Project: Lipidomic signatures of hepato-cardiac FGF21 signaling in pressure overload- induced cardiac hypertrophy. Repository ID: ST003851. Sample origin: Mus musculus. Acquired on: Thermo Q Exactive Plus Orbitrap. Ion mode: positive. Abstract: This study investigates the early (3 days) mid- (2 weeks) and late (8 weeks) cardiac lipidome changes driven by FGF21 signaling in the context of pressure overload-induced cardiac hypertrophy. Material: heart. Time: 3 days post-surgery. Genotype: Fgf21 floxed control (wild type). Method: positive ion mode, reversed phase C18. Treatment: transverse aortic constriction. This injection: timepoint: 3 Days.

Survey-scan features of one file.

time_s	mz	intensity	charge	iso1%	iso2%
399	364.232	9.0e4	-	-	-
399	474.284	8.4e4	-	-	-
399	392.263	8.2e4	-	-	-
399	346.222	7.7e4	-	-	-
399	406.279	7.6e4	-	-	-
399	516.331	7.4e4	-	-	-
399	334.221	7.1e4	-	-	-
399	894.548	7.1e4	-	-	-
401	536.165	1.1e6	1	35	27
401	793.592	3.9e5	-	-	-
401	804.592	3.8e5	1	54	-
401	911.574	3.5e5	1	70	-
401	923.649	3.1e5	-	-	-
401	939.677	1.5e5	-	-	-
401	909.521	1.4e5	-	-	-
401	482.404	1.2e5	-	-	-
401	791.709	1.1e5	-	-	-
401	376.232	8.6e4	-	-	-
401	153.091	7.1e4	-	-	-
401	366.248	6.6e4	-	-	-
401	306.190	6.6e4	-	-	-
401	244.190	6.5e4	-	-	-
401	420.295	6.2e4	-	-	-
401	909.545	7.6e5	1	51	22
401	194.117	5.9e5	-	-	-
401	850.605	3.9e5	1	53	-
401	790.606	3.2e5	1	50	-
401	740.558	1.6e5	-	-	-
401	460.268	1.4e5	-	-	-
401	863.562	1.0e5	-	-	-
401	156.138	9.8e4	-	-	-
401	348.237	9.1e4	-	-	-
401	378.248	7.1e4	-	-	-
401	229.227	6.6e4	-	-	-
401	418.279	6.6e4	-	-	-
403	932.621	1.2e6	1	54	17
403	341.304	6.1e5	1	29	-
403	946.637	5.5e5	1	48	21
403	830.551	4.5e5	-	-	-
403	974.668	4.3e5	1	60	-
403	752.559	3.7e5	1	59	-
403	988.684	3.6e5	1	73	-
403	818.604	3.0e5	1	51	-
403	361.273	2.3e5	-	-	-
403	583.324	2.3e5	-	-	-
403	932.597	2.0e5	-	-	-
403	603.534	1.6e5	-	-	-
403	815.577	1.6e5	-	-	-
403	817.593	1.4e5	-	-	-
403	486.355	1.1e5	-	-	-
403	880.589	1.0e5	1	60	-
403	318.190	1.0e5	-	-	-
403	360.237	9.7e4	-	-	-
403	372.222	9.3e4	-	-	-
403	434.274	9.1e4	-	-	-
403	755.539	9.1e4	-	-	-
403	170.117	7.9e4	-	-	-
403	420.259	7.6e4	-	-	-
403	374.253	7.1e4	-	-	-
403	282.278	6.5e4	-	-	-
405	645.544	4.4e5	1	42	-
405	884.615	3.2e5	1	60	-
405	338.341	2.4e5	-	-	-
405	603.292	1.8e5	-	-	-
405	774.580	1.7e5	-	-	-
405	180.138	1.3e5	-	-	-
405	290.268	1.2e5	-	-	-
405	179.106	9.4e4	-	-	-
407	652.537	4.8e5	-	-	-
407	605.097	3.1e5	-	-	-
407	872.680	2.5e5	-	-	-
407	879.656	2.1e5	-	-	-
407	838.530	1.8e5	-	-	-
407	658.540	1.7e5	-	-	-
407	388.253	1.5e5	-	-	-
407	605.432	1.5e5	-	-	-
407	453.823	1.4e5	-	-	-
408	1496.064	5.5e5	1	99	-
408	913.578	5.2e5	1	56	-
408	826.604	4.3e5	1	39	-
408	191.255	2.2e5	-	-	-
408	193.488	2.2e5	-	-	-
408	778.538	2.1e5	-	-	-
408	419.315	1.7e5	-	-	-
408	765.214	1.3e5	-	-	-
408	512.415	8.9e4	-	-	-
409	930.605	1.2e6	1	50	-
409	865.641	9.9e5	-	-	-
409	786.502	9.3e5	1	52	-
409	193.366	6.8e5	-	-	-
409	746.511	6.1e5	1	65	-
409	798.540	5.0e5	1	58	-
409	840.572	4.5e5	1	62	-
409	193.364	4.4e5	-	-	-
409	624.475	4.3e5	-	-	-
409	193.489	3.6e5	-	-	-
409	193.494	3.3e5	-	-	-
409	195.764	3.3e5	-	-	-
409	781.846	3.0e5	-	-	-
409	193.492	2.5e5	-	-	-
409	279.158	2.2e5	-	-	-
409	624.460	2.2e5	-	-	-
409	930.582	1.9e5	-	-	-
409	438.378	1.8e5	-	-	-
409	191.253	1.7e5	-	-	-
409	193.617	1.7e5	-	-	-
409	193.612	1.3e5	-	-	-
409	208.133	1.2e5	-	-	-
409	607.391	1.2e5	-	-	-
411	623.478	5.5e5	1	32	-
411	195.767	4.8e5	-	-	-
411	623.464	2.7e5	-	-	-
411	783.285	2.6e5	-	-	-
411	899.646	2.1e5	-	-	-
411	239.148	2.1e5	-	-	-
411	852.610	1.6e5	-	-	-
412	804.550	1.5e6	1	47	-
412	818.566	2.5e5	-	-	-
412	604.762	2.0e5	-	-	-
412	572.437	1.7e5	-	-	-
412	362.368	1.3e5	-	-	-
413	866.624	5.4e5	1	37	-
413	551.503	2.9e5	1	29	-
413	623.486	1.7e5	-	-	-
413	680.461	1.7e5	-	-	-
414	760.528	1.1e6	1	50	18
414	820.522	2.4e5	-	-	-
414	195.138	1.1e5	-	-	-
414	330.336	1.0e5	-	-	-
415	831.570	8.7e5	-	-	-
415	198.854	2.1e5	-	-	-
415	195.122	1.9e5	-	-	-
415	383.366	1.6e5	-	-	-
415	740.543	1.5e5	-	-	-
415	751.538	1.4e5	-	-	-
415	468.389	1.0e5	-	-	-
415	198.975	1.0e5	-	-	-
416	198.851	1.3e5	-	-	-
416	452.394	1.0e5	-	-	-
416	176.128	9.9e4	-	-	-
416	198.980	8.2e4	-	-	-
416	180.101	7.5e4	-	-	-
417	768.592	5.3e5	1	59	-
417	274.164	9.2e4	-	-	-
418	830.567	1.5e6	-	-	-
418	169.170	1.4e6	-	-	-
418	880.568	4.9e5	-	-	-
418	650.486	3.9e5	-	-	-
418	743.577	2.5e5	-	-	-
418	202.271	1.4e5	-	-	-
418	175.123	1.3e5	-	-	-
418	290.159	1.1e5	-	-	-
418	486.355	1.0e5	-	-	-
419	863.542	3.2e5	-	-	-
419	651.499	1.8e5	-	-	-
419	196.634	1.4e5	-	-	-
419	196.632	1.0e5	-	-	-
419	196.759	8.5e4	-	-	-
419	288.180	7.7e4	-	-	-
420	877.640	1.4e6	1	54	15
420	812.516	1.0e6	1	56	23
420	866.637	8.5e5	1	64	-
420	891.658	7.1e5	1	76	-
420	717.590	2.9e5	-	-	-
420	199.871	2.6e5	-	-	-
420	465.081	2.5e5	-	-	-
420	877.622	2.1e5	-	-	-
420	464.830	2.0e5	2	93	-
420	199.994	1.7e5	-	-	-
420	199.869	1.3e5	-	-	-
420	183.101	1.0e5	-	-	-
421	774.543	1.2e6	1	55	16
421	742.575	7.2e5	-	-	-
421	619.773	5.6e5	3	56	-
421	339.289	4.5e5	-	-	-
421	700.571	3.7e5	-	-	-
421	928.652	3.0e5	2	115	-
421	313.273	2.4e5	-	-	-
421	836.636	1.7e5	-	-	-
421	297.242	1.3e5	-	-	-
421	199.998	1.2e5	-	-	-
421	290.268	1.1e5	-	-	-
421	172.152	1.1e5	-	-	-
421	242.284	1.0e5	-	-	-
423	736.585	4.4e5	-	-	-
423	649.497	3.5e5	-	-	-
423	650.495	2.8e5	-	-	-
423	754.573	2.1e5	-	-	-
423	222.112	1.4e5	-	-	-
424	659.491	4.7e5	2	90	-
424	439.996	2.6e5	-	-	-
424	195.122	1.2e5	-	-	-
424	458.471	8.4e4	-	-	-
425	199.874	7.3e4	-	-	-
426	1463.148	1.4e5	-	-	-
426	1490.111	1.4e5	-	-	-
426	189.764	1.4e5	-	-	-
427	619.438	3.2e5	-	-	-
427	849.631	2.8e5	-	-	-
427	193.577	2.3e5	-	-	-
427	482.404	1.4e5	-	-	-
427	185.983	1.3e5	-	-	-
427	164.107	7.8e4	-	-	-
427	529.413	7.4e4	-	-	-
428	193.580	4.2e5	-	-	-
428	828.653	3.4e5	1	63	-
428	729.525	2.3e5	-	-	-
428	759.252	2.0e5	-	-	-
428	193.702	2.0e5	-	-	-
428	193.709	1.8e5	-	-	-
428	197.766	1.2e5	-	-	-
428	193.707	1.0e5	-	-	-
428	193.831	9.3e4	-	-	-
429	567.910	3.3e5	2	63	-
429	189.767	2.3e5	-	-	-
429	812.596	2.2e5	-	-	-
429	445.367	2.0e5	-	-	-
429	193.699	1.2e5	-	-	-
430	226.120	1.2e5	-	-	-
430	416.248	7.0e4	-	-	-
430	193.829	6.1e4	-	-	-
430	812.555	7.5e5	1	62	-
430	796.521	2.7e5	-	-	-
430	802.607	2.3e5	-	-	-
430	195.122	1.6e5	-	-	-
430	153.091	7.9e4	-	-	-
430	269.211	7.2e4	-	-	-
432	838.558	9.0e5	1	66	-
432	517.884	2.6e5	2	64	-
432	828.529	2.3e5	-	-	-
432	175.123	1.5e5	-	-	-
432	762.564	1.2e5	-	-	-
432	458.471	1.1e5	-	-	-
432	352.305	9.7e4	-	-	-
432	698.513	9.4e4	-	-	-
432	386.253	6.9e4	-	-	-
433	816.621	7.8e5	-	-	-
433	690.506	2.4e5	-	-	-
433	258.279	1.2e5	-	-	-
433	866.634	9.0e4	-	-	-
433	171.138	8.0e4	-	-	-
434	429.372	1.3e6	-	-	-
434	848.626	5.7e5	-	-	-
434	865.651	3.9e5	1	42	-
434	433.328	3.0e5	2	52	-
434	710.514	1.8e5	1	43	-
434	660.489	1.3e5	-	-	-
434	770.569	1.1e5	-	-	-
434	182.165	1.0e5	-	-	-
434	850.540	9.6e4	-	-	-
434	165.147	7.7e4	-	-	-
434	865.628	7.7e4	-	-	-
434	182.190	7.1e4	-	-	-
435	724.528	1.2e6	1	41	13
435	165.091	1.4e5	-	-	-
435	909.631	1.0e5	-	-	-
435	772.528	9.8e4	-	-	-
435	434.332	7.3e4	-	-	-
435	195.185	6.4e4	-	-	-
436	651.534	9.3e5	1	50	15
436	895.617	1.2e5	1	74	-
436	836.587	1.0e5	-	-	-
436	1475.149	8.8e4	1	84	-
436	704.516	7.8e4	-	-	-
437	867.585	9.6e5	1	57	16
437	850.558	4.8e5	1	54	-
437	937.663	2.4e5	1	73	-
437	658.540	1.7e5	-	-	-
437	452.394	1.1e5	-	-	-
437	884.615	1.1e5	-	-	-
437	951.678	1.1e5	-	-	-
437	868.568	8.2e4	-	-	-
437	605.316	6.8e4	-	-	-
437	824.577	1.6e5	-	-	-
438	1498.082	1.7e5	1	75	-
438	837.071	1.6e5	-	-	-
438	526.431	1.5e5	-	-	-
438	952.682	1.1e5	-	-	-
438	634.541	9.2e4	-	-	-
438	799.547	8.9e4	-	-	-
438	184.985	8.3e4	-	-	-
438	739.574	7.6e4	-	-	-
438	192.852	7.1e4	-	-	-
438	743.607	6.8e4	-	-	-
438	327.252	6.6e4	-	-	-
439	599.503	3.0e5	1	52	-
439	878.638	1.8e5	1	68	-
439	867.565	1.2e5	-	-	-
439	730.576	1.1e5	-	-	-
439	841.640	1.0e5	-	-	-
439	731.608	8.5e4	-	-	-
439	212.128	6.9e4	-	-	-
440	842.565	5.4e5	1	49	-
440	783.559	4.4e5	-	-	-
440	762.504	3.7e5	1	54	-
440	1480.036	2.8e5	1	102	53
440	874.642	2.1e5	1	67	-
440	826.558	1.7e5	-	-	-
440	827.626	1.6e5	-	-	-
440	158.154	1.5e5	-	-	-
440	789.598	1.1e5	-	-	-
440	180.138	1.0e5	-	-	-
440	854.545	8.6e4	-	-	-
440	327.201	8.6e4	-	-	-
441	788.543	7.7e5	1	48	-
441	749.616	1.7e5	1	53	-
441	837.574	1.5e5	-	-	-
441	196.270	9.7e4	-	-	-
441	748.585	9.7e4	-	-	-
441	783.859	8.3e4	-	-	-
442	838.571	2.8e5	1	57	32
442	864.622	1.1e5	-	-	-
442	917.694	6.7e4	-	-	-
442	295.226	6.1e4	-	-	-
443	788.597	8.2e5	-	-	-
443	822.539	2.7e5	1	48	-
443	690.543	2.1e5	1	38	-
443	828.621	1.7e5	-	-	-
443	300.201	1.4e5	-	-	-
443	762.601	1.3e5	-	-	-
443	286.310	9.9e4	-	-	-
443	901.663	9.6e4	-	-	-
443	770.570	9.0e4	-	-	-
444	842.637	9.7e5	1	55	15
444	804.588	1.0e5	-	-	-
444	795.571	8.4e4	-	-	-
444	211.133	8.1e4	-	-	-
444	768.589	7.5e4	-	-	-
444	755.540	6.4e4	-	-	-
445	558.384	1.4e5	3	99	-
445	532.889	1.1e5	-	-	-
445	176.128	9.8e4	-	-	-
445	736.528	9.2e4	-	-	-
445	242.259	9.1e4	-	-	-
446	805.553	1.5e5	-	-	-
446	829.623	1.1e5	-	-	-
446	838.074	9.5e4	-	-	-
446	788.578	9.0e4	-	-	-
446	887.507	8.3e4	-	-	-
446	186.185	7.0e4	-	-	-
446	874.553	6.5e4	-	-	-
446	284.206	6.2e4	-	-	-
447	164.143	4.4e5	-	-	-
447	619.773	3.2e5	-	-	-
447	928.653	1.2e5	2	117	-
447	274.164	9.5e4	-	-	-
447	924.269	7.1e4	-	-	-
447	925.269	7.1e4	-	-	-
448	494.881	2.6e5	2	41	-
448	640.587	1.0e5	1	58	-
448	559.053	8.5e4	-	-	-
449	816.552	4.7e5	-	-	-
449	465.081	1.1e5	-	-	-
449	988.754	8.8e4	1	60	-
449	849.610	8.7e4	-	-	-
449	778.607	8.2e4	-	-	-
449	284.331	6.4e4	-	-	-
449	865.625	6.1e4	-	-	-
450	702.492	8.4e5	2	76	-
450	619.438	2.9e5	1	24	-
450	1403.975	1.9e5	1	94	36
450	828.549	1.5e5	-	-	-
450	169.086	1.3e5	-	-	-
450	862.622	8.5e4	-	-	-
450	789.506	7.8e4	-	-	-
450	390.248	7.7e4	-	-	-
450	818.557	7.3e4	-	-	-
450	800.517	6.8e4	-	-	-
451	906.606	1.3e6	1	58	16
451	730.541	9.8e5	1	49	-
451	889.579	6.0e5	1	56	20
451	620.107	2.2e5	-	-	-
451	464.830	1.5e5	2	51	-
451	760.530	1.2e5	-	-	-
451	156.138	1.2e5	-	-	-
451	934.637	9.9e4	1	57	-
451	653.551	9.5e4	1	61	-
451	850.623	8.1e4	-	-	-
451	227.127	7.4e4	-	-	-
451	930.606	7.4e4	-	-	-
451	468.663	2.5e5	3	112	-
451	830.545	2.3e5	1	70	-
451	906.583	1.8e5	1	66	-
451	911.561	1.4e5	1	41	-
451	468.389	1.0e5	-	-	-
451	889.557	7.7e4	-	-	-
451	206.102	7.1e4	-	-	-
451	352.232	7.1e4	-	-	-
451	476.306	6.9e4	-	-	-
452	850.642	9.5e5	1	55	15
452	625.519	4.2e5	1	41	-
452	745.558	1.6e5	-	-	-
452	406.279	7.9e4	-	-	-
452	810.500	6.8e4	-	-	-
452	158.165	6.5e4	-	-	-
453	788.522	5.2e5	1	45	-
453	853.641	2.8e5	1	51	-
453	867.659	1.7e5	1	49	-
453	222.149	1.1e5	-	-	-
453	788.505	9.4e4	-	-	-
